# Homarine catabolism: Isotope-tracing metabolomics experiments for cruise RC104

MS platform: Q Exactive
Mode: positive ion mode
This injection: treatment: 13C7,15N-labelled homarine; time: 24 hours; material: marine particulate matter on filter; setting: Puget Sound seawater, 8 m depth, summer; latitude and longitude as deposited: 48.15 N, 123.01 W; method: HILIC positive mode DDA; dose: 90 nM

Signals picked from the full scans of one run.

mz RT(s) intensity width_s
133.0634 965 8.0e3 26
269.9737 965 7.7e3 58
96.0448 966 8.3e3 103
468.9049 966 7.9e3 22
165.0508 966 7.6e3 81
115.9642 966 7.0e3 18
244.1905 966 6.9e3 23
159.0155 966 6.7e3 22
142.0037 966 6.7e3 15
123.3941 968 9.8e3 22
416.9777 968 7.1e3 38
539.8725 968 7.0e3 14
141.1133 968 6.9e3 23
159.0076 969 1.5e4 151
83.0383 969 1.5e4 10
330.9750 969 8.1e3 24
359.1380 969 7.1e3 15
225.9839 969 6.8e3 46
229.1989 969 6.8e3 16
142.0479 971 1.2e4 24
142.1225 971 9.7e3 64
158.1539 971 8.6e3 132
141.0062 971 7.3e3 14
95.5459 972 1.8e4 22
182.0338 973 1.1e4 47
290.2686 973 7.9e3 92
136.9498 973 7.2e3 44
154.0048 973 6.8e3 26
315.0032 973 6.7e3 10
126.0349 975 1.0e4 96
206.9338 976 8.6e3 39
98.9845 976 7.9e3 46
183.0322 976 7.3e3 75
112.0997 977 1.1e4 122
186.0164 977 7.9e3 19
178.1225 977 6.8e3 29
224.0364 979 8.7e3 47
286.9852 979 8.5e3 183
161.9987 979 7.2e3 51
181.9941 979 7.1e3 14
163.0752 979 7.0e3 42
301.9516 980 8.3e3 30
98.9887 980 7.3e3 43
99.9709 980 6.9e3 12
74.5311 982 1.0e4 13
128.1182 982 7.1e3 28
156.9825 983 2.3e4 91
319.1142 983 9.2e3 19
398.9670 985 1.0e4 118
199.1691 985 7.9e3 40
111.5410 986 7.3e3 11
200.0341 986 6.7e3 13
320.1089 987 1.2e4 48
142.0479 987 1.1e4 42
165.0302 987 9.2e3 19
211.1075 987 7.2e3 40
392.2871 989 9.2e3 68
117.1137 989 9.2e3 100
180.1089 989 8.8e3 55
311.9549 989 7.8e3 18
175.1229 989 7.7e3 25
150.0266 989 7.6e3 23
436.3417 989 6.7e3 84
239.9638 990 2.3e4 104
180.0728 990 9.3e3 23
226.0530 990 7.2e3 15
244.9343 991 9.0e3 19
242.9955 991 7.1e3 29
122.6880 993 9.4e3 76
123.3942 994 8.9e3 43
123.0152 994 7.1e3 40
115.0868 996 9.5e3 20
154.0048 997 8.4e3 17
147.0076 997 7.3e3 57
88.1125 997 7.3e3 83
153.0505 998 9.5e3 82
340.2671 1000 1.9e4 154
131.0815 1000 9.7e3 72
88.0888 1000 6.9e3 19
116.0708 1001 2.8e4 33
99.0556 1001 9.7e3 129
159.1127 1001 9.5e3 28
75.0941 1001 7.2e3 48
142.0862 1001 6.8e3 11
183.0335 1003 7.5e3 61
133.0971 1004 4.3e4 25
501.9131 1004 1.1e4 114
162.9843 1004 9.7e3 81
252.1439 1004 7.5e3 30
268.9769 1005 8.0e3 34
188.9232 1005 7.5e3 35
99.9709 1005 6.9e3 35
141.0060 1005 6.9e3 25
123.1124 1005 6.8e3 16
189.1596 1007 1.8e4 25
106.0378 1007 8.0e3 54
178.9626 1007 6.9e3 8
215.0886 1009 1.8e4 75
165.0639 1011 4.2e4 22
284.0032 1011 6.8e3 17
